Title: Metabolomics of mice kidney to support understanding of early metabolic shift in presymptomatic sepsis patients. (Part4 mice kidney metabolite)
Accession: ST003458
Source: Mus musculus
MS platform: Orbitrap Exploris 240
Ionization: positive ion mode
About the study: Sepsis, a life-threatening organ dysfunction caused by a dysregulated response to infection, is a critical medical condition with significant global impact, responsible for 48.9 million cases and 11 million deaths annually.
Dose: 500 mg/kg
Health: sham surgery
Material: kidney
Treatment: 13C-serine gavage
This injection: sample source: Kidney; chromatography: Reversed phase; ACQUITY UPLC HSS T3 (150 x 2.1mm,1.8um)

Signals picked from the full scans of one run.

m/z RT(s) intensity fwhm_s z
315.253 678 1.1e5 5 -
294.920 679 3.8e5 3 -
280.263 679 2.0e5 5 -
557.348 679 1.1e5 28 -
426.325 679 1.0e5 8 -
481.818 679 9.2e4 8 -
507.793 679 9.1e4 24 -
471.796 679 9.1e4 4 -
644.395 680 2.1e5 6 1
600.368 680 1.6e5 6 -
349.238 680 1.5e5 5 -
601.374 680 1.1e5 11 -
790.588 681 1.6e5 9 1
834.616 682 1.1e5 5 -
573.359 682 9.8e4 28 -
350.327 683 1.4e5 64 -
746.563 683 2.8e5 8 1
289.274 684 1.9e5 16 -
702.537 687 4.1e5 8 1
658.510 688 6.7e5 8 1
554.410 688 1.7e5 23 -
553.408 690 5.6e5 24 -
614.484 691 8.9e5 8 1
131.070 691 9.3e4 22 -
698.264 691 1.0e6 104 -
683.294 691 6.6e5 111 -
570.458 692 9.2e5 8 -
571.461 694 3.2e5 8 -
699.268 694 3.0e5 106 1
526.432 695 9.9e5 9 1
477.302 695 1.1e5 16 -
507.794 696 1.0e6 4 -
660.309 696 1.0e6 97 1
521.773 696 9.1e5 3 -
502.838 696 5.8e5 7 -
149.961 696 3.7e5 3 -
548.452 696 2.8e5 20 1
557.348 696 1.3e5 14 -
134.959 696 1.2e5 74 -
359.243 696 1.2e5 4 -
469.296 696 1.1e5 20 -
649.304 696 1.1e5 40 -
258.215 696 1.0e5 39 -
244.191 696 9.2e4 39 -
482.405 697 9.5e5 8 1
221.117 697 1.0e5 193 -
426.324 698 9.1e4 4 -
272.258 699 2.1e5 7 -
237.221 699 1.3e5 9 -
438.379 699 6.1e5 9 1
394.353 699 2.8e5 10 1
371.363 699 2.7e5 5 -
277.214 699 1.4e5 7 -
339.251 699 1.3e5 5 -
255.232 700 4.8e5 7 -
609.381 700 9.7e4 26 -
377.327 701 1.3e5 9 -
337.235 701 9.2e4 5 -
315.253 701 4.3e5 6 1
393.298 703 2.5e5 13 -
747.567 703 1.1e5 12 -
371.316 703 1.1e6 13 1
702.537 705 3.3e5 8 1
340.358 705 1.8e5 26 -
402.358 705 1.1e5 20 -
337.272 705 9.7e4 18 -
554.176 705 5.0e5 5 1
270.316 705 1.2e5 7 -
537.150 705 1.1e5 3 -
371.101 706 2.8e5 6 1
137.096 706 9.5e4 84 -
659.513 707 2.0e5 7 -
129.055 708 9.8e4 16 -
311.164 708 9.5e4 5 -
369.384 709 2.0e5 9 -
449.360 709 1.1e5 37 -
614.484 710 6.8e5 7 1
271.206 710 9.1e4 12 -
430.389 711 6.3e5 6 1
571.461 712 2.5e5 8 -
730.532 712 1.1e5 8 -
735.574 712 9.6e4 110 -
513.322 714 1.1e5 100 -
526.432 714 7.9e5 9 1
686.505 714 1.5e5 9 -
684.297 714 1.1e5 90 -
440.410 715 6.7e5 5 1
427.378 715 2.4e5 40 -
377.229 716 2.4e5 5 -
734.570 716 2.1e5 96 -
348.275 716 1.0e5 6 -
144.066 716 9.7e4 141 -
270.279 716 1.7e5 9 -
691.351 716 1.4e5 63 -
482.405 717 7.6e5 9 1
642.479 718 2.5e5 9 1
438.379 718 6.1e5 9 -
322.272 719 1.0e5 4 -
300.290 720 3.5e5 6 -
634.510 720 9.2e4 5 -
388.394 720 2.4e5 7 1
533.280 722 1.7e5 6 1
598.453 724 2.9e5 10 1
554.429 724 3.0e5 9 1
225.148 726 9.6e4 145 -
388.342 728 1.2e5 5 -
702.537 729 1.3e5 7 -
491.309 729 9.2e4 9 -
87.077 729 2.1e5 19 -
510.400 730 3.2e5 9 1
658.510 731 1.9e5 7 1
278.246 731 9.1e5 5 1
344.316 733 1.8e5 5 -
503.887 733 9.9e4 14 -
466.374 733 2.0e5 9 1
614.484 734 2.3e5 8 -
686.505 734 1.3e5 9 -
267.230 734 9.2e4 14 -
297.279 736 1.8e5 9 -
337.272 737 1.1e5 25 -
570.458 737 2.5e5 8 -
642.479 739 2.0e5 7 1
474.416 739 1.0e5 28 -
526.432 740 2.9e5 8 1
422.348 741 1.0e5 17 -
309.240 742 1.2e5 20 -
482.405 743 2.5e5 9 1
598.453 743 2.3e5 8 1
480.374 743 1.0e5 32 -
331.284 745 5.0e5 7 1
313.274 745 4.4e5 8 1
438.379 745 2.7e5 8 -
385.379 745 2.2e5 7 -
369.240 745 1.4e5 6 -
70.065 745 9.5e4 39 -
479.371 745 3.7e5 30 -
289.274 745 2.6e5 11 -
609.381 745 1.1e5 38 -
439.379 746 2.3e5 24 1
427.303 747 2.5e5 7 -
394.353 747 2.2e5 8 -
333.300 747 2.1e5 12 -
554.428 748 2.3e5 7 1
377.326 748 1.2e5 12 -
350.327 749 1.8e5 9 -
348.275 749 2.3e5 7 -
760.581 754 9.7e4 14 -
467.875 756 9.9e4 112 -
716.552 756 1.1e5 11 -
466.374 757 1.2e5 10 -
535.336 758 9.5e4 46 -
89.085 759 9.6e4 60 -
87.084 760 1.8e5 11 -
546.489 760 9.3e4 30 -
672.526 761 1.9e5 11 -
294.920 762 4.3e5 3 -
521.773 762 1.4e5 5 -
628.500 764 2.8e5 13 1
584.473 766 3.5e5 13 1
285.221 768 1.2e5 6 -
600.698 768 1.1e5 80 -
540.447 769 4.1e5 14 1
507.794 770 1.4e5 9 -
496.421 772 4.3e5 13 1
445.120 773 1.3e5 6 -
452.395 775 3.2e5 14 1
273.185 775 9.3e4 97 -
282.279 776 1.2e6 7 1
304.261 776 3.4e5 5 -
408.368 776 1.5e5 13 -
672.526 777 1.0e5 7 -
409.252 780 1.0e5 3 -
373.311 780 1.1e5 5 -
683.544 781 1.2e6 5 1
388.323 781 1.8e5 7 -
393.278 781 1.5e5 7 -
362.327 782 6.1e5 7 1
239.237 782 5.3e5 6 1
374.307 782 4.6e5 6 1
379.262 782 2.5e5 6 -
257.247 782 1.3e5 9 -
431.209 782 9.2e4 5 -
584.473 782 2.4e5 7 1
760.462 782 1.7e5 3 -
357.281 782 1.3e5 7 -
151.112 782 9.0e4 129 -
270.279 785 1.4e5 9 -
540.447 786 2.5e5 7 1
87.078 787 4.8e5 14 -
364.834 787 9.9e4 217 -
149.961 791 4.4e5 5 -
181.987 791 3.2e5 3 -
507.793 791 7.5e5 2 -
521.773 791 6.9e5 2 -
469.800 791 6.5e5 3 -
502.839 791 4.4e5 2 -
468.817 791 4.0e5 3 -
308.899 791 3.7e5 5 -
481.818 791 2.6e5 3 -
672.526 791 1.4e5 9 -
